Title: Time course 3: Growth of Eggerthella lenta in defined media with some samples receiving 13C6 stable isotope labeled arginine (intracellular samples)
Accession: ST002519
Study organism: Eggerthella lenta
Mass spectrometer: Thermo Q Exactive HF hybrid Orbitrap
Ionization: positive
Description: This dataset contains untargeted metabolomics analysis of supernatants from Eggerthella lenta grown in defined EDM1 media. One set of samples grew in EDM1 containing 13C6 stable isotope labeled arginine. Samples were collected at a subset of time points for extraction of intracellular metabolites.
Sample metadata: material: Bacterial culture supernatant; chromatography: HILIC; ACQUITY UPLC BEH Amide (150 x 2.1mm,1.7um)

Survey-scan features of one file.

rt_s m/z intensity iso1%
539 214.036 1.1e5 -
539 216.074 6.3e4 -
540 198.194 6.7e4 -
540 106.050 3.5e4 -
541 95.049 3.1e5 -
541 70.065 1.9e5 -
541 92.037 1.5e5 -
541 75.100 1.5e5 -
541 214.119 1.0e5 -
541 195.123 4.3e4 -
541 94.065 3.0e4 -
541 182.962 2.6e4 -
542 114.091 3.2e5 -
542 299.913 3.7e4 -
542 133.032 3.0e4 -
542 200.164 2.7e4 -
542 132.066 2.6e4 -
542 214.029 2.2e5 -
542 215.105 9.8e4 -
542 196.153 6.5e4 -
542 236.939 6.2e4 -
542 371.316 3.9e4 -
543 198.177 2.7e5 -
543 274.274 4.6e4 -
543 471.797 4.0e4 -
544 128.951 2.6e4 -
545 196.183 8.6e4 -
545 220.170 4.5e4 -
545 213.867 3.8e4 -
546 214.139 5.1e4 -
546 215.151 3.6e4 -
546 118.088 3.1e4 -
546 214.144 2.9e5 -
546 120.066 1.7e5 -
546 158.034 5.1e4 -
546 206.067 3.1e4 -
546 226.951 3.0e4 -
547 214.029 2.7e5 -
547 213.207 1.2e5 -
547 214.977 1.1e5 -
547 214.046 8.5e4 -
547 218.084 3.5e4 -
547 98.961 3.4e4 -
547 118.050 2.6e4 -
547 114.091 3.1e5 -
547 198.177 2.5e5 -
547 214.053 9.0e4 -
547 112.112 2.8e4 -
548 119.085 6.7e4 -
548 140.997 3.0e4 -
548 208.170 2.7e4 -
549 215.077 5.2e4 -
549 228.233 3.9e4 -
549 236.906 3.3e4 -
549 171.113 2.9e4 -
549 160.116 2.8e4 -
549 97.969 1.4e5 -
549 214.060 1.0e5 -
549 78.042 5.0e4 -
549 195.123 4.8e4 -
550 105.045 1.9e5 -
550 214.122 1.1e5 -
550 196.143 2.6e4 -
551 227.220 3.3e4 -
551 200.185 2.6e4 -
552 114.091 3.1e5 -
552 196.180 2.1e5 -
552 88.076 1.9e5 -
552 70.065 1.9e5 -
552 89.107 1.7e5 -
552 102.128 9.8e4 -
552 198.196 7.1e4 -
552 218.153 5.9e4 -
552 606.872 4.5e4 -
552 218.212 3.3e4 -
553 95.049 3.1e5 -
553 170.117 2.7e4 -
553 216.074 7.7e4 -
553 306.893 4.2e4 -
553 239.150 4.1e4 -
553 106.050 2.9e4 -
553 540.833 2.6e4 -
555 231.111 1.0e5 -
555 119.086 7.1e4 -
555 214.033 3.2e5 -
555 95.049 2.9e5 -
555 130.086 1.8e5 -
555 214.116 1.6e5 -
555 214.211 5.0e4 -
555 73.089 3.2e4 -
555 156.102 2.9e4 -
556 214.130 6.0e4 -
556 120.103 3.0e5 -
556 214.109 2.9e5 -
556 214.067 2.2e5 -
556 132.104 4.9e4 -
556 131.962 3.1e4 -
557 231.106 9.9e4 -
557 159.026 4.3e4 -
557 139.050 4.0e4 -
